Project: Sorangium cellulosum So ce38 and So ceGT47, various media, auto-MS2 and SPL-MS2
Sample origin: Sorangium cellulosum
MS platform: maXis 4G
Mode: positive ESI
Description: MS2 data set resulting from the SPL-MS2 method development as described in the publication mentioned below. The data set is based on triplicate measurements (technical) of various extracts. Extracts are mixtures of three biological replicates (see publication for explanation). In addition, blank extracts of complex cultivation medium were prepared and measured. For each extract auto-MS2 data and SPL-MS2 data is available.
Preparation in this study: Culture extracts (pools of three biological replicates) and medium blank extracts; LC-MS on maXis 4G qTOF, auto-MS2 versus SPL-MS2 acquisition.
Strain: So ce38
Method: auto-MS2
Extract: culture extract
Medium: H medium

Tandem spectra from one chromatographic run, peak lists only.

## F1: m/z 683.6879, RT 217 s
568.312:2 551.344:2 551.283:3 466.296:3 458.243:8 457.240:14 454.264:3 426.278:2 395.264:2 360.176:3 359.174:16 358.172:100 355.198:2 353.219:2 343.149:2 342.147:3 341.145:11 340.160:2 327.201:5 326.243:4 261.118:8 255.067:2 245.091:2 244.130:2 244.094:3 243.109:5 228.180:4 227.175:18 227.121:4 226.120:25 214.157:2 200.184:2 199.181:5 199.127:2 198.123:3 175.091:2

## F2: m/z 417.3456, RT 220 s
411.741:3 389.909:3 389.892:4 384.237:3 372.708:3 363.742:3 363.238:3 347.197:3 342.335:3 339.211:3 276.081:3 257.069:4 256.178:3 256.067:24 255.065:100 211.144:13

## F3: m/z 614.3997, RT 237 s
542.815:11 542.327:17 542.321:17 541.334:39 540.275:14 525.305:11 523.322:11 513.341:24 442.265:11 429.252:18 428.249:48 426.235:13 418.238:23 413.221:26 412.218:37 410.238:40 409.891:13 400.257:11 384.225:14 339.167:18 329.181:25 317.218:19 314.154:16 313.149:100 300.191:15 296.142:13 295.140:36 282.179:11 276.118:53 259.092:52 258.109:42 228.133:15 216.097:38 213.160:36 200.139:14 185.165:27

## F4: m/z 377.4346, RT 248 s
374.246:7 365.194:8 359.208:7 351.978:6 345.864:14 341.220:12 339.234:6 330.855:7 328.698:9 307.168:7 254.149:9 251.116:8 247.114:6 242.187:18 214.127:20 213.124:100 201.124:6 187.108:12 173.129:8

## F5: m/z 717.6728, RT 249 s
604.308:4 506.243:28 505.239:100 488.215:18 477.238:5 476.740:10 468.232:5 460.218:6 408.187:4 391.156:5 358.169:4 341.145:12 340.161:16 315.165:5 280.129:7 227.123:5 226.119:41 213.159:4 198.122:6

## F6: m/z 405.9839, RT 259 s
397.693:6 395.220:6 392.244:6 391.741:8 360.195:6 358.209:7 341.219:23 339.203:7 336.203:6 336.165:9 322.207:7 311.208:19 300.191:8 258.145:8 254.184:6 254.151:12 242.187:18 241.136:8 240.136:9 226.156:9 215.130:6 214.127:17 213.123:100 188.112:11 187.109:11 171.113:16 159.115:8

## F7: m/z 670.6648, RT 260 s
494.328:2 444.246:2 398.282:7 397.280:30 395.262:2 394.141:1 373.209:8 370.291:3 369.285:22 355.197:1 352.259:3 326.246:3 312.190:2 300.215:2 299.216:11 298.212:84 298.179:2 284.197:4 281.222:2 276.146:4 275.143:13 274.140:100 268.165:2 256.129:3 228.178:4 227.176:36 213.165:1 213.124:2 211.144:2 200.183:2 199.181:11 199.109:7 185.128:2 177.087:3 174.114:2 171.112:2

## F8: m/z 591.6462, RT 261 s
486.272:1 475.248:1 458.274:2 429.248:1 409.197:1 408.195:5 407.192:24 406.757:2 406.258:5 405.758:7 401.253:1 389.180:3 332.196:5 302.149:2 287.175:1 287.158:1 282.180:1 262.130:2 261.127:12 260.124:100 246.134:1 245.129:4 242.113:7 217.135:2 186.133:2 185.129:9 173.093:1 157.135:1

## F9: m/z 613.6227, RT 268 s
599.629:3 544.767:4 501.283:4 476.239:5 464.262:3 462.292:3 434.767:3 434.230:4 401.200:4 398.284:7 397.281:30 397.225:3 387.218:5 375.202:3 374.870:5 373.697:3 369.423:3 369.285:21 354.230:3 332.189:3 317.184:4 316.189:10 300.215:5 300.191:5 299.216:19 298.212:100 286.342:3 284.195:4 282.183:4 228.177:7 227.175:53 218.122:9 217.118:48 211.141:3 200.184:3 199.182:21

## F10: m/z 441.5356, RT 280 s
330.214:5 327.215:7 326.251:7 326.206:7 229.154:16 228.180:16 227.176:100 215.139:46 213.160:11 213.124:6 212.147:6 211.144:13 200.185:13 199.181:66 197.129:5 185.167:8 183.151:8

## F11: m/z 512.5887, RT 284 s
498.813:2 476.281:2 470.226:2 458.247:3 451.222:2 447.260:2 437.230:2 426.252:3 421.210:2 415.233:2 412.244:2 408.217:2 398.284:2 397.280:10 383.219:2 370.287:4 369.286:12 326.155:2 307.068:2 300.217:3 300.193:2 299.215:22 298.886:2 298.212:100 298.175:3 284.195:3 253.226:2 239.179:2 229.184:2 228.179:18 227.175:80 215.139:5 203.103:3 200.184:6 199.181:28 185.128:5

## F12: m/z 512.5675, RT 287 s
505.757:4 500.243:3 491.264:4 488.766:4 480.270:3 452.208:3 430.213:3 427.201:3 426.762:3 424.744:4 421.224:4 415.735:4 398.281:5 397.278:9 375.157:4 370.286:4 369.284:12 350.725:3 300.216:4 300.192:3 299.214:24 298.213:100 286.175:5 284.196:7 256.203:4 228.179:9 227.176:68 215.139:12 213.123:3 200.183:6 199.181:32 185.126:6 179.862:4

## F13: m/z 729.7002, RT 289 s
727.374:13 726.380:14 711.368:15 693.791:13 634.658:13 631.315:15 630.324:46 551.940:13 543.312:17 531.331:14 526.304:13 525.303:62 500.266:13 493.249:14 469.967:17 455.269:30 454.264:52 450.422:12 446.250:14 444.225:13 426.270:47 426.235:40 400.187:14 398.237:14 382.202:15 356.199:26 355.198:100 328.209:23 327.203:51 326.244:15 311.171:15 276.134:43 256.132:17 213.125:13 205.097:18 197.128:17

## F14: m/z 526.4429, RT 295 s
518.297:24 488.253:11 487.254:27 460.276:12 459.258:16 452.740:10 418.224:16 417.722:70 417.224:92 408.219:8 382.208:11 381.700:9 375.176:12 374.170:69 373.201:18 372.698:33 371.229:8 363.695:13 358.702:10 348.196:15 347.192:55 311.171:13 298.139:8 277.118:26 261.161:10 249.123:19 242.187:15 240.135:14 228.107:25 227.103:100 219.113:29 201.088:21 200.111:8 199.108:40 192.124:12 191.118:42

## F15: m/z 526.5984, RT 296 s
518.297:12 487.254:21 461.274:11 460.273:23 459.259:22 418.224:15 417.725:61 417.224:100 416.905:18 408.723:11 408.217:17 390.198:14 376.174:8 375.175:21 374.170:91 373.200:19 372.701:21 363.691:12 356.159:11 348.194:10 347.192:51 346.176:10 329.181:9 277.119:19 261.158:10 249.123:25 242.187:22 240.133:14 233.166:14 228.106:11 227.103:94 219.114:20 219.099:11 201.088:37 199.108:30 191.118:39

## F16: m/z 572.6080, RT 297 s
485.261:2 457.281:2 417.724:2 417.222:6 360.230:3 315.203:2 313.199:2 312.193:5 262.161:3 261.160:29 245.128:3 234.168:3 233.165:18 229.156:3 214.126:14 213.124:100 197.126:2

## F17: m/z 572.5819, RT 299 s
420.218:2 361.234:2 360.228:6 358.209:2 312.191:5 262.165:5 261.159:22 245.130:3 234.169:2 233.165:20 229.157:2 214.127:10 213.124:100 197.130:4 169.131:2

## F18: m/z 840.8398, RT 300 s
753.469:2 752.472:4 751.469:9 705.358:2 652.402:4 640.372:2 638.382:2 614.350:5 595.380:3 573.346:2 553.286:2 544.309:4 543.313:9 534.272:2 525.304:3 500.600:3 494.334:5 447.256:4 446.250:5 445.247:21 444.244:100 427.241:2 426.235:5 397.280:17 370.292:2 369.285:7 357.174:2 356.207:3 355.197:15 347.190:3 327.204:5 299.215:6 298.212:35 284.197:3 256.130:3 227.177:11

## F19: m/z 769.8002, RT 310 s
702.374:4 701.870:4 699.357:3 681.341:2 680.837:2 630.692:2 572.340:2 557.654:2 553.286:2 543.314:3 543.283:3 522.084:2 516.287:2 504.772:2 490.251:2 481.752:2 473.278:5 472.276:6 422.207:2 398.285:3 397.280:19 395.265:2 375.214:2 374.209:21 373.208:100 370.291:3 369.288:10 355.197:5 299.216:6 298.213:46 298.177:2 276.155:5 228.178:2 227.175:14 199.180:4 199.108:9

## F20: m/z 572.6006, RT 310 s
486.233:3 457.270:2 373.204:4 358.211:2 342.181:2 326.203:3 312.194:4 262.161:4 261.160:33 233.165:23 229.155:3 217.134:2 214.127:15 213.124:100 211.146:6 184.151:3

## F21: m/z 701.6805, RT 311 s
669.321:14 631.338:7 610.815:7 610.304:18 609.807:30 608.794:6 608.297:13 607.798:29 607.295:43 598.789:7 556.238:6 537.281:15 536.776:45 536.274:100 527.267:9 518.235:6 516.313:10 480.232:7 476.254:5 468.234:6 459.241:7 458.733:7 456.217:8 453.732:7 429.250:7 428.248:10 417.207:8 389.219:10 332.207:7 313.148:8 295.136:7 282.180:6 242.115:10 227.104:8 213.124:15 185.130:6

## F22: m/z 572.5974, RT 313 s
417.223:6 360.227:5 342.213:4 315.211:3 312.194:5 262.164:4 261.161:32 243.137:3 234.170:8 233.165:16 229.155:7 226.118:6 214.126:10 213.124:100 211.143:3 201.122:3 197.127:4

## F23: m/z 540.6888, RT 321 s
508.051:2 426.315:2 425.311:15 398.320:2 397.319:13 380.290:2 340.220:2 328.251:2 328.227:2 327.247:9 326.244:49 314.231:2 314.204:2 313.231:23 312.228:87 294.220:2 281.223:7 268.210:3 267.206:4 262.116:2 257.185:2 230.155:3 229.155:22 228.180:7 227.176:60 216.142:3 215.140:6 214.163:10 213.160:100 213.129:2 200.183:3 199.181:14 199.144:7 186.169:5 185.165:26 171.149:4

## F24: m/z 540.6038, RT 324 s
514.296:5 512.219:8 511.890:5 486.730:5 459.273:6 456.097:7 445.194:7 426.316:6 425.312:12 415.738:7 397.321:7 354.236:6 341.713:7 326.242:39 313.231:13 312.228:46 281.224:6 234.866:6 233.171:5 229.155:12 228.179:8 227.177:63 215.139:5 214.164:20 213.160:100 213.122:5 199.182:15 185.165:24

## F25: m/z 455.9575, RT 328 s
341.262:6 340.259:5 231.171:12 230.158:6 229.155:23 228.180:7 227.176:100 213.160:3 200.183:12 199.181:81 185.166:7

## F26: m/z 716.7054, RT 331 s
556.351:5 473.311:8 460.301:8 459.294:31 443.263:7 431.301:9 372.229:5 371.228:17 361.226:6 360.228:17 358.209:5 348.218:7 347.216:25 346.212:100 301.192:10 264.957:6 261.161:12 259.149:6 258.145:92 248.148:10 247.144:91 244.128:11 219.149:15 211.144:5 169.097:5

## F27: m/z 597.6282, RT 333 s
484.339:2 483.336:5 482.332:15 455.338:3 454.336:12 438.311:3 437.312:3 409.316:3 384.269:9 383.265:42 369.249:20 356.275:4 355.270:12 341.254:8 341.155:2 326.243:6 324.228:6 271.184:22 270.181:100 257.172:2 256.165:15 255.065:8 227.176:10 225.159:5 216.144:3 215.140:12 213.161:4 211.146:2 199.181:12 157.099:3

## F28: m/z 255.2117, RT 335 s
238.057:3 237.055:32 228.074:15 227.070:88 226.064:4 213.054:3 210.068:4 209.062:5 200.078:12 199.076:100 198.068:5 197.059:5 182.070:4 181.065:27 171.081:5 153.072:3

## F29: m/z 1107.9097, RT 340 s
1004.482:5 1004.141:6 1003.468:5 813.463:4 753.356:5 752.853:8 633.397:11 616.391:7 615.384:7 598.387:7 597.375:9 590.406:5 571.395:6 561.284:4 553.386:7 507.559:6 497.553:5 496.881:5 458.371:12 457.366:29 441.363:5 440.360:36 439.356:100 423.358:10 422.350:17 421.347:44 409.344:8 403.335:6 399.325:4 381.314:10 339.091:11 321.079:6 259.085:8 219.174:7 205.157:5 163.060:8

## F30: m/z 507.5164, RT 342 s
501.878:6 501.550:6 496.552:5 496.214:4 489.771:6 424.258:6 410.209:5 409.401:5 392.195:21 364.200:6 360.192:30 323.139:5 311.160:7 289.970:5 264.143:5 263.140:33 247.133:5 246.130:19 245.128:100 218.137:13 217.134:54 201.126:5

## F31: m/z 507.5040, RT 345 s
502.551:9 502.216:12 501.883:7 501.548:10 471.252:6 457.256:4 410.206:8 398.251:3 394.754:4 394.199:3 393.199:7 392.195:29 361.194:7 360.190:30 266.184:3 264.143:6 263.140:39 247.134:4 246.132:20 245.289:3 245.128:100 218.137:19 217.134:87

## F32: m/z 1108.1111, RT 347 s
783.451:3 633.395:4 627.404:3 616.389:4 615.388:9 599.385:3 598.376:7 597.378:12 589.409:4 579.367:4 572.397:5 571.397:13 554.387:3 553.386:6 502.883:4 502.547:3 501.553:7 459.373:3 458.369:5 457.366:20 441.362:5 440.359:33 439.356:100 423.356:8 422.349:26 421.345:57 409.344:4 403.334:4 381.313:7 339.091:9 325.113:6 321.081:11 219.175:4 177.041:3 163.060:9 159.031:3

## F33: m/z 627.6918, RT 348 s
513.346:12 512.344:17 495.336:4 494.331:5 485.350:4 484.348:11 467.321:3 439.355:6 401.268:9 400.263:25 399.260:100 391.199:3 383.225:3 382.251:3 381.248:17 371.264:15 329.225:9 328.303:4 328.222:26 312.220:3 311.215:12 310.212:38 298.212:12 287.180:7 286.176:29 229.154:8 216.141:3 215.138:14 213.125:3 197.128:4 185.130:3

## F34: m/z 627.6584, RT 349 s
602.303:6 592.816:7 517.896:6 513.345:9 512.344:31 507.260:12 506.887:5 506.567:6 502.882:6 502.551:7 502.216:14 501.892:7 501.551:17 494.336:6 484.347:12 472.785:6 467.158:6 431.924:5 400.262:23 399.259:100 386.189:7 381.250:9 371.265:17 328.222:29 314.172:6 311.218:7 310.212:48 298.213:12 287.181:15 286.175:29 268.162:7 229.154:12 215.140:11 213.123:11 197.130:10 187.145:7

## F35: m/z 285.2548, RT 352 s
272.056:4 271.056:14 270.052:100 269.044:3 257.080:4 253.050:4 243.060:8 242.058:42 241.049:2 230.088:2 229.086:18 226.059:4 225.055:19 215.067:2 214.063:4 213.054:6 197.060:5

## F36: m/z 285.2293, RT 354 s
272.059:2 271.056:14 270.052:100 267.065:2 257.082:5 253.052:4 252.041:3 244.063:2 243.062:3 242.058:31 230.089:4 229.085:17 226.062:4 225.055:11 214.062:6 213.052:4 198.065:2 197.060:6 196.052:4

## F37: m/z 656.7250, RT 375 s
640.122:7 638.316:10 509.262:10 507.560:14 507.229:11 506.890:17 506.553:7 492.252:15 491.248:39 473.241:12 464.248:8 463.257:19 413.225:7 409.217:14 408.212:33 390.203:17 378.164:8 362.209:27 360.157:9 345.198:21 344.196:100 316.203:6 295.130:33 278.121:12 277.118:75 250.128:13 249.123:66 244.136:9 243.133:79 232.117:13 231.113:79 222.132:8 221.129:44 215.140:41 187.145:13 166.089:8

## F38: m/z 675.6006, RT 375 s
545.283:3 544.275:7 473.236:7 449.269:4 448.262:7 447.259:20 431.193:6 427.234:4 388.151:10 376.186:10 360.154:6 358.176:3 344.198:6 326.170:4 316.166:7 301.195:16 300.192:100 245.129:6 243.132:4 229.117:12 203.140:4 169.098:13

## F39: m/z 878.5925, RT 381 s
703.212:6 702.209:19 686.201:15 685.201:27 684.197:100 668.187:4 667.193:11 666.187:41 648.181:10 642.200:3 641.190:4 623.184:7 605.171:6 499.154:4 497.149:14 481.134:3 480.147:4 479.141:7 461.132:5 394.108:12 393.301:3 393.112:18 392.109:85 376.093:3 375.102:14 374.098:37 337.085:8 336.090:12 335.088:62 332.108:5 318.080:7 317.077:22 312.108:4 311.107:10 294.100:4 293.097:28

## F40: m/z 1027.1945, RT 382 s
836.396:3 823.504:9 822.508:11 800.433:6 752.471:11 751.470:25 730.394:4 729.389:10 723.438:6 703.374:5 653.406:6 652.402:9 638.386:7 632.327:19 631.326:45 630.323:100 630.202:4 613.313:5 612.305:4 586.301:4 582.366:3 525.300:6 494.333:4 468.277:4 427.234:6 426.234:20 408.224:4 397.281:16 369.285:10 356.201:4 355.197:28 327.203:6 298.213:28 276.132:4 256.129:4 227.176:7
